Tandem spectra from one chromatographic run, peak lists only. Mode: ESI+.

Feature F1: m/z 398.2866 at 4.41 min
398.290 100
191.182 25
85.028 17
109.067 15
339.212 12
253.175 9
139.960 9
190.887 9
220.130 9
313.210 9
362.199 9
139.111 9
221.095 9
124.085 8
211.124 8
235.176 8
144.092 8
171.095 8
219.021 8
255.198 8
93.068 8
133.110 8
219.174 8
226.148 8
316.230 8
224.143 8
317.170 8
191.153 7

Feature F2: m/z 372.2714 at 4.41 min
372.274 100
109.101 16
95.085 13
175.148 12
144.101 12
169.160 11
199.144 11
370.263 9
313.200 9
211.168 8
145.105 8
255.209 8
352.226 8
289.099 8
137.066 8
135.113 7
159.117 7
355.247 7
132.991 6
184.175 6
187.108 6
229.183 6
229.135 6
161.137 6
273.221 6
125.070 6
171.121 6
207.135 6

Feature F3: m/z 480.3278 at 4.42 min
480.332 100
145.048 4
107.088 4
239.162 4
464.276 4
95.089 4
144.099 4
190.950 3
141.063 3
122.044 3
153.071 3
163.137 3
242.138 3
267.124 3
177.123 3
105.067 3
147.110 3
158.105 3
185.131 3
169.085 3
217.165 3
223.134 3
414.259 3
111.084 3
167.109 3
175.146 3
203.139 3
265.198 3

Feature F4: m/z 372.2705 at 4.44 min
372.273 100
151.149 19
169.163 15
255.210 12
193.166 11
138.052 10
191.071 10
353.175 10
139.069 9
109.101 9
201.129 9
370.183 9
268.112 9
321.108 9
85.029 8
144.101 8
145.052 8
253.193 8
280.069 8
95.049 8
173.112 8
215.183 8
291.233 8
313.206 8
356.172 8
189.160 7
267.131 7
291.186 7

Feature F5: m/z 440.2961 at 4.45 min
321.244 100
440.296 88
303.231 60
187.148 52
137.096 41
185.130 34
322.244 34
268.213 29
335.159 29
301.677 29
403.251 29
164.147 28
407.233 28
281.204 27
99.078 26
226.146 26
421.259 26
393.261 26
81.069 25
91.054 25
163.092 25
183.120 25
223.169 25
419.350 25
197.133 24
438.300 24
135.075 23
137.057 23

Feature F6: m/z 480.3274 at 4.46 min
480.330 100
285.099 16
363.204 16
233.156 15
193.078 15
107.088 14
265.149 13
333.651 13
478.294 13
135.115 13
153.140 12
155.137 12
267.116 12
445.150 12
281.097 12
311.219 12
414.702 12
144.108 12
222.148 12
305.139 12
349.137 11
111.046 11
233.199 11
234.127 11
239.170 11
297.118 11
375.115 11
443.312 11

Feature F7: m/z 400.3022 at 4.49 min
400.304 100
398.298 29
233.129 18
240.237 16
293.133 15
93.060 15
125.095 14
137.099 14
175.093 13
109.099 13
144.097 13
320.092 13
366.262 13
193.125 12
273.154 12
123.073 12
135.119 12
192.188 12
323.225 12
340.224 12
85.029 11
227.162 11
231.126 11
398.221 11
171.080 11
201.161 11
226.218 11
111.088 11

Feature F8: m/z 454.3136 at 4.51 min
454.317 100
231.125 14
149.096 11
117.069 11
144.096 11
452.304 11
213.117 10
107.084 10
122.071 9
149.064 8
305.066 8
293.205 8
163.108 8
251.099 8
269.183 8
418.959 8
176.120 7
145.043 7
222.154 7
236.134 7
249.180 7
85.032 7
93.070 7
281.100 7
309.255 7
436.258 7
175.115 6
248.081 6

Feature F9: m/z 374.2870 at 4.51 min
374.291 100
207.142 20
315.212 20
145.049 20
146.056 20
125.097 19
162.117 19
220.178 19
372.305 18
228.127 18
215.043 17
297.198 17
344.088 17
97.068 16
151.111 16
209.115 16
213.108 16
245.160 15
85.042 15
101.067 15
267.161 15
337.270 15
146.100 14
175.149 14
319.217 14
91.052 14
263.082 14
203.109 13

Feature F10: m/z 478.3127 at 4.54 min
478.316 100
145.100 12
183.116 9
444.311 7
169.025 7
237.104 7
265.105 6
105.064 6
126.018 6
289.150 6
133.062 5
459.254 5
95.080 5
169.098 5
129.071 5
144.102 5
445.160 5
161.099 5
225.146 5
255.211 4
317.184 4
348.163 4
444.218 4
99.045 4
150.093 4
262.106 4
97.061 4
137.066 4

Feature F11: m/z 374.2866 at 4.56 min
374.291 100
145.050 12
85.029 9
372.278 6
213.189 5
195.174 5
297.206 5
144.104 5
204.128 4
225.107 4
130.053 3
145.117 3
311.185 3
113.061 3
123.081 3
224.102 3
147.084 3
175.111 3
321.219 3
111.082 3
227.132 3
281.213 3
97.098 2
101.069 2
145.012 2
229.228 2
141.160 2
149.088 2

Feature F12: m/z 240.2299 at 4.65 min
240.232 100
163.076 11
105.033 7
136.045 5
221.178 5
101.061 4
183.172 4
211.081 4
165.123 3
135.082 3
109.099 3
221.116 3
223.134 3
164.077 3
195.132 3
163.054 2

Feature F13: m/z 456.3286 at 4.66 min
456.335 100
454.308 58
441.248 44
227.131 41
173.065 38
439.319 32
151.069 32
423.238 30
137.087 25
185.061 25
229.115 25
107.080 25
303.167 25
313.140 25
347.195 25
123.122 24
113.095 23
145.045 23
147.075 23
225.113 23
327.132 23
93.068 22
160.115 22
171.132 22
427.271 22
454.344 22
144.102 22
168.144 22

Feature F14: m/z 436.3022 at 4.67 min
436.306 100
95.088 8
135.117 7
419.244 6
85.022 6
334.211 5
373.101 5
123.078 5
401.239 5
111.042 5
165.051 4
97.103 4
97.065 4
159.119 4
219.139 4
230.146 4
249.193 4
275.205 4
167.115 4
169.098 4
179.068 4
143.085 4
156.046 4
228.108 4
359.147 4
404.212 4
428.696 4
125.061 4

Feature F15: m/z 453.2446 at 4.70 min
451.271 100
135.118 62
433.296 52
144.112 49
245.101 49
158.113 48
414.299 48
451.193 47
451.233 47
256.093 43
119.083 39
213.042 39
239.182 39
293.187 39
351.213 39
95.082 38
139.111 38
288.132 38
125.101 36
446.723 36
140.135 35
144.093 35
299.196 35
167.128 34
263.195 34
123.058 33
289.205 33
337.068 33

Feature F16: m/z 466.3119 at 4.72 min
414.386 100
432.403 80
415.388 54
433.409 42
228.229 38
99.102 29
201.202 26
213.212 25
185.173 21
450.424 21
176.188 20
318.256 20
463.359 20
127.114 20
452.257 19
177.129 18
392.271 18
451.422 18
363.293 17
95.106 17
169.165 17
215.221 17
227.228 17
135.109 16
215.182 16
229.121 16
241.242 16
299.266 16

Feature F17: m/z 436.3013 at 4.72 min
416.393 100
434.344 94
377.312 78
223.098 72
415.390 72
417.336 72
85.045 70
101.083 70
125.128 65
267.237 65
421.379 65
153.120 63
225.155 63
363.323 63
107.103 61
173.128 61
209.162 61
228.184 61
266.167 61
188.158 59
247.262 59
418.318 59
175.154 57
187.137 57
205.168 57
247.187 57
338.765 57
161.165 54

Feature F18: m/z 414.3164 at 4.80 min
414.321 100
136.119 19
151.112 16
85.028 15
316.152 15
190.111 15
301.151 15
412.296 15
113.063 14
201.163 14
323.273 14
123.078 14
161.099 14
245.160 14
351.231 14
150.091 13
292.110 13
306.155 13
395.290 13
149.105 13
175.154 13
229.123 13
253.191 13
287.118 13
304.148 13
116.064 12
354.265 12
368.705 12

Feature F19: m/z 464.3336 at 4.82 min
450.422 100
414.392 79
161.167 78
144.133 71
243.226 69
95.107 66
321.321 59
381.304 54
445.384 49
145.128 48
219.186 45
224.162 45
228.235 45
209.157 44
430.339 44
189.124 43
215.191 43
177.124 41
257.277 41
398.306 41
446.380 41
86.054 40
163.180 40
229.202 40
85.045 39
122.134 39
123.135 39
153.160 39

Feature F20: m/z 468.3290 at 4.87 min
99.102 100
465.443 77
209.193 71
243.260 64
339.315 64
385.296 64
175.188 57
162.150 52
180.121 52
147.093 51
149.122 51
195.169 51
251.252 51
276.169 51
295.190 51
451.431 51
85.050 49
147.154 49
211.138 49
215.208 49
433.361 49
141.090 48
177.198 48
201.084 48
201.115 48
358.220 48
465.375 48
99.064 46

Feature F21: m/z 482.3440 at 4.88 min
482.345 100
147.118 12
149.139 9
330.240 9
246.043 9
344.179 9
280.235 9
236.072 8
436.241 8
449.255 8
95.084 8
279.234 7
85.034 7
123.042 7
125.061 7
480.307 7
94.065 7
113.095 7
337.291 7
155.164 7
265.253 7
119.090 7
145.048 7
309.170 7
370.217 7
465.215 7
86.065 6
134.102 6

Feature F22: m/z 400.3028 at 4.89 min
400.303 100
398.290 26
245.138 17
325.114 15
275.059 11
97.099 11
182.156 11
84.915 10
161.071 10
191.149 10
160.138 10
163.144 10
98.069 10
383.289 10
97.116 9
108.094 9
122.103 9
303.124 9
99.079 9
327.070 9
183.063 9
209.063 9
95.084 8
120.091 8
138.133 8
233.071 8
335.235 8
380.208 8

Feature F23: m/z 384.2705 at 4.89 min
384.272 100
382.293 30
162.112 27
123.080 23
181.158 23
179.106 21
205.162 21
183.113 20
140.069 19
239.197 18
171.040 17
183.031 17
107.088 17
185.074 17
121.100 16
167.099 16
209.201 16
163.141 16
185.114 16
213.233 16
321.140 16
157.120 15
352.221 15
331.231 14
382.212 14
97.101 14
107.051 13
144.102 13

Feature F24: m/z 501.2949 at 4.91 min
501.299 100
305.248 31
483.285 26
484.280 20
337.217 18
398.266 16
127.113 15
293.210 14
162.022 14
277.254 13
405.229 13
423.327 13
274.184 13
116.015 12
191.104 12
203.082 12
323.259 12
173.064 11
161.127 11
483.248 11
109.103 10
209.118 10
333.072 10
167.102 10
292.158 10
408.205 10
119.085 9
162.132 9

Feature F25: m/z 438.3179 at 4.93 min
438.321 100
179.143 11
241.191 9
436.298 7
405.257 6
407.161 6
235.169 6
436.251 6
107.049 5
121.100 5
135.114 5
373.208 5
180.144 5
299.167 4
127.075 4
159.126 4
167.142 4
85.028 4
165.164 4
265.074 4
296.226 4
325.214 4
133.064 4
175.088 4
209.119 4
179.119 4
379.244 4
414.673 4

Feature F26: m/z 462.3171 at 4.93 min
462.321 100
460.306 9
171.097 7
191.148 7
427.265 7
85.045 6
171.120 6
410.300 5
157.047 5
185.068 5
95.088 5
181.118 5
204.145 5
217.139 5
241.079 5
399.262 5
91.055 5
93.066 5
165.128 5
193.116 5
240.171 5
121.100 4
273.163 4
342.198 4
198.135 4
385.232 4
97.064 4
146.110 4

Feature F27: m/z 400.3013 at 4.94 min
400.304 100
398.293 22
99.081 13
95.086 12
165.161 11
123.117 10
97.097 9
397.212 9
183.177 8
189.108 8
198.068 8
290.143 8
163.153 8
165.135 8
155.068 7
202.158 7
375.138 7
364.267 7
109.101 7
121.109 7
209.080 7
273.104 7
306.176 7
93.068 7
211.130 7
286.929 7
327.160 7
367.207 7

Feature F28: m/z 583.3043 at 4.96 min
583.306 100
184.073 11
395.201 11
424.200 10
409.220 9
581.283 8
581.375 8
249.111 7
580.341 7
396.211 7
468.697 6
151.071 6
207.115 6
95.045 5
353.182 5
205.120 5
300.088 5
397.204 5
568.342 5
217.136 5
385.191 5
185.130 5
125.099 5
170.041 5
197.080 5
378.199 5
415.180 5
171.095 4

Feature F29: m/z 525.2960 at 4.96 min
525.295 100
162.022 31
507.285 27
119.088 24
325.196 21
147.079 21
133.108 19
167.115 19
279.160 19
127.125 19
189.126 16
122.077 16
209.060 16
229.171 15
265.140 15
135.081 15
357.209 15
93.072 14
129.070 14
231.177 14
354.259 14
97.012 14
283.163 14
113.065 14
116.017 14
233.153 14
279.223 14
475.269 14

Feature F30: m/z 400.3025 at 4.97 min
400.304 100
145.048 20
308.085 16
165.166 15
307.205 15
177.033 15
382.240 13
121.087 13
193.122 13
250.048 13
282.132 12
317.092 12
116.073 11
119.090 11
126.101 11
95.087 11
109.103 11
286.127 11
110.102 10
239.198 10
183.178 10
227.033 10
245.066 10
281.217 10
353.224 10
285.187 10
398.207 10
165.110 9

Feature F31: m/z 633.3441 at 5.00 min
227.124 100
189.111 68
399.244 54
445.238 48
407.236 46
615.340 46
569.329 44
415.230 37
595.346 37
457.234 31
229.159 30
427.228 30
570.332 30
95.086 28
319.180 28
391.247 28
419.243 28
467.189 28
513.578 28
393.102 27
453.198 27
577.329 27
167.107 26
193.080 25
424.142 25
442.179 25
603.341 25
631.302 25

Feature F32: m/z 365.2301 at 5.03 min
144.100 100
123.114 94
329.183 79
205.085 71
159.116 69
217.153 67
285.167 67
363.176 67
109.102 65
231.186 65
315.197 62
85.030 58
199.078 58
264.079 58
359.184 58
153.090 56
265.116 56
272.160 56
205.156 54
309.195 54
346.251 54
190.031 52
201.016 52
189.161 50
230.200 50
259.094 50
266.112 50
257.129 48

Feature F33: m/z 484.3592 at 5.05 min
484.362 100
281.252 8
123.122 8
127.116 7
414.130 7
135.117 7
295.182 7
429.244 7
309.198 6
446.297 6
445.322 6
463.323 6
129.066 6
134.102 6
147.082 6
413.299 6
439.266 6
99.082 6
145.048 6
233.077 6
252.150 6
162.112 6
171.103 6
460.289 6
469.322 6
151.145 5
173.133 5
269.136 5

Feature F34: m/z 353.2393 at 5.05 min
297.203 100
195.172 81
85.029 57
353.236 50
130.048 47
225.209 38
163.140 37
213.859 35
335.226 34
213.191 33
295.189 33
213.154 31
111.086 30
195.203 30
147.072 29
129.071 28
177.120 28
239.182 28
260.211 28
335.179 28
179.103 27
189.171 27
148.081 26
173.083 26
264.990 26
171.119 25
213.174 25
296.134 25

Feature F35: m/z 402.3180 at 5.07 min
402.320 100
400.305 13
382.296 11
85.029 10
145.052 10
229.147 10
197.161 9
205.054 9
124.105 9
305.135 9
169.122 8
224.105 8
349.230 8
135.117 8
326.235 8
145.028 8
186.124 8
95.084 7
157.108 7
260.211 7
109.102 7
111.138 7
259.075 7
322.180 7
384.255 7
247.066 7
270.173 7
293.187 7

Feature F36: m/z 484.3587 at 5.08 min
484.360 100
451.297 35
131.007 23
185.133 23
482.334 23
187.152 22
371.694 22
143.109 19
161.145 19
181.080 19
99.047 18
125.090 18
85.027 18
139.109 18
463.274 18
101.069 17
467.321 17
121.098 17
179.177 17
460.763 17
197.074 16
233.089 16
267.154 16
300.184 16
355.206 16
431.280 16
467.215 16
135.117 16

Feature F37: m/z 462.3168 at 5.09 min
462.322 100
99.079 7
145.098 6
169.098 6
403.253 5
289.140 5
135.076 5
171.118 5
85.032 4
103.054 4
153.070 4
281.143 4
151.118 4
117.071 4
315.141 4
303.169 4
107.049 4
85.012 4
122.075 4
179.180 4
107.082 3
121.060 3
123.080 3
147.076 3
191.137 3
221.086 3
185.136 3
105.070 3

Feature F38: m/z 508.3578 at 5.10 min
508.361 100
307.142 24
351.158 23
123.076 19
131.086 18
180.069 18
320.145 17
494.754 17
286.221 16
357.138 16
85.029 16
267.235 16
351.228 16
91.052 15
107.086 15
184.073 15
197.144 15
327.189 15
105.072 15
247.219 15
111.086 14
183.098 14
203.100 14
359.169 14
425.308 14
461.284 14
95.088 13
97.067 13

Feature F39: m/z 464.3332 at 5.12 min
464.337 100
462.319 28
171.118 7
303.235 6
145.101 6
95.085 5
85.029 5
99.080 4
444.264 4
93.072 4
85.023 4
131.085 4
189.130 4
149.093 4
109.063 3
161.131 3
191.112 3
121.104 3
197.083 3
444.302 3
133.100 3
462.264 3
233.153 3
87.048 3
351.161 3
206.157 3
223.095 3
216.145 3

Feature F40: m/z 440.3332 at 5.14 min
440.335 100
438.321 64
422.312 13
242.083 11
339.151 11
173.130 10
97.067 10
213.070 9
113.085 9
151.113 8
189.127 8
133.113 8
173.067 8
227.129 8
292.189 8
421.297 8
113.099 8
121.100 8
301.214 8
114.097 7
135.112 7
161.127 7
296.158 7
397.653 7
406.189 7
167.112 7
167.147 7
279.260 7

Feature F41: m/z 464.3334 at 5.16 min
464.336 100
105.068 11
291.157 8
443.261 8
161.133 7
245.131 6
263.129 6
137.101 5
189.163 5
281.133 5
93.073 5
228.144 5
462.323 5
119.090 5
167.107 5
191.176 5
198.118 5
241.076 5
291.219 5
306.173 5
462.297 5
135.080 5
189.122 5
448.288 5
101.067 4
212.138 4
243.207 4
259.072 4

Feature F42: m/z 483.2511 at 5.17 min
162.008 100
143.114 95
322.219 95
179.121 91
171.066 86
236.084 86
427.270 86
290.177 84
203.142 82
233.083 80
240.138 80
157.098 73
162.028 70
311.194 70
321.211 68
439.241 68
127.024 66
248.150 66
281.193 66
295.178 66
315.119 66
333.185 66
400.417 66
123.113 64
147.074 64
358.664 64
447.291 64
129.059 61

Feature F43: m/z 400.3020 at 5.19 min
400.307 100
298.272 15
319.205 15
388.112 15
293.217 12
398.268 12
211.133 12
343.127 12
179.105 11
161.059 11
337.195 11
111.115 11
183.165 11
225.146 11
130.049 10
159.062 10
101.071 10
125.061 10
176.117 10
263.084 10
323.192 10
384.335 10
385.240 10
165.164 9
327.146 9
162.112 9
177.056 9
193.083 9

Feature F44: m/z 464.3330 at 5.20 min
464.333 100
93.073 13
97.060 11
192.107 10
169.104 9
233.116 9
133.103 9
159.116 9
422.213 9
83.053 9
173.138 9
167.078 8
225.167 8
274.204 8
296.133 8
347.000 8
113.095 8
185.101 8
95.082 8
105.072 8
241.197 8
99.079 7
149.095 7
176.114 7
374.228 7
407.196 7
154.067 7
213.137 7

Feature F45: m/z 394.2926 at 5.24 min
394.294 100
85.026 48
375.246 28
335.297 25
181.121 20
290.245 20
392.192 20
370.164 18
115.076 17
203.151 17
365.177 17
383.193 17
231.124 16
169.155 16
125.079 15
379.188 15
143.109 15
156.079 15
333.196 15
157.048 14
181.097 14
263.081 14
386.208 14
392.257 14
157.088 14
261.111 14
276.141 14
313.161 14

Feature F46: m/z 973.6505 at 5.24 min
268.261 100
371.327 88
370.292 43
941.888 18
659.365 15
443.190 13
270.278 12
657.329 12
325.222 11
253.176 11
366.182 11
372.333 11
219.074 10
393.352 10
424.106 10
243.100 10
402.269 10
211.156 10
491.279 10
523.333 10
331.204 9
382.291 9
533.187 9
219.172 9
305.150 9
456.137 8
473.209 8
697.364 8

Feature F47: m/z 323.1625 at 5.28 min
323.162 100
159.086 42
176.081 41
116.058 38
321.202 33
258.143 28
175.077 25
259.104 25
176.138 24
145.067 23
195.100 23
260.169 23
189.092 22
287.169 22
109.066 22
216.110 22
234.100 22
272.154 22
171.074 21
249.089 21
259.165 21
269.127 21
85.102 20
108.053 20
233.193 19
250.102 19
279.144 19
161.057 19

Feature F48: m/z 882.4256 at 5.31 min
609.320 100
239.089 86
880.481 86
876.853 78
879.432 76
882.433 75
283.076 71
565.241 71
501.229 67
193.094 63
217.105 61
357.247 61
204.106 57
184.083 55
282.832 55
314.099 55
382.284 55
563.392 55
615.209 55
232.059 53
397.164 53
97.065 51
115.075 51
210.124 51
261.127 51
291.185 51
320.174 51
423.245 51

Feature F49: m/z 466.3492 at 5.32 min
466.351 100
464.341 13
99.081 11
203.109 8
167.104 8
222.147 6
191.184 6
85.032 6
109.119 5
275.198 5
127.082 5
157.088 5
184.061 5
208.177 5
269.198 5
389.266 5
174.138 5
201.092 5
220.107 5
233.065 5
324.181 5
121.104 5
240.088 5
255.206 5
189.163 4
201.150 4
267.151 4
321.165 4

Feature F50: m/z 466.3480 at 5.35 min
466.353 100
464.251 11
255.122 10
163.137 9
183.107 9
189.097 9
305.129 9
397.653 9
464.336 9
184.078 9
117.090 8
138.024 8
267.157 8
303.010 8
349.227 8
269.231 8
243.196 7
298.132 7
149.135 7
245.148 7
281.140 7
341.282 7
405.222 7
99.083 7
195.039 7
237.138 7
389.282 7
433.297 7

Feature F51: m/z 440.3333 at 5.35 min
440.337 100
438.319 17
259.104 10
187.152 10
199.107 10
109.109 8
152.150 8
175.114 8
421.265 8
171.053 8
85.029 7
177.165 7
209.109 7
247.238 7
129.063 7
215.136 7
242.204 7
243.221 7
262.132 7
286.195 7
329.676 7
224.123 6
272.943 6
93.072 6
123.111 6
198.091 6
309.226 6
161.129 6

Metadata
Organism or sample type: Homo sapiens
Acquired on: maXis
Preparation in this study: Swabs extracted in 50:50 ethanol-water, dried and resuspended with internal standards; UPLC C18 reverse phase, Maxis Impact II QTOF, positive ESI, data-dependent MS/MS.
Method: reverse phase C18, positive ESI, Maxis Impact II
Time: Week 3
Clinical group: healthy
Material: skin swab, armpit
Dataset: Lululemon clothes study
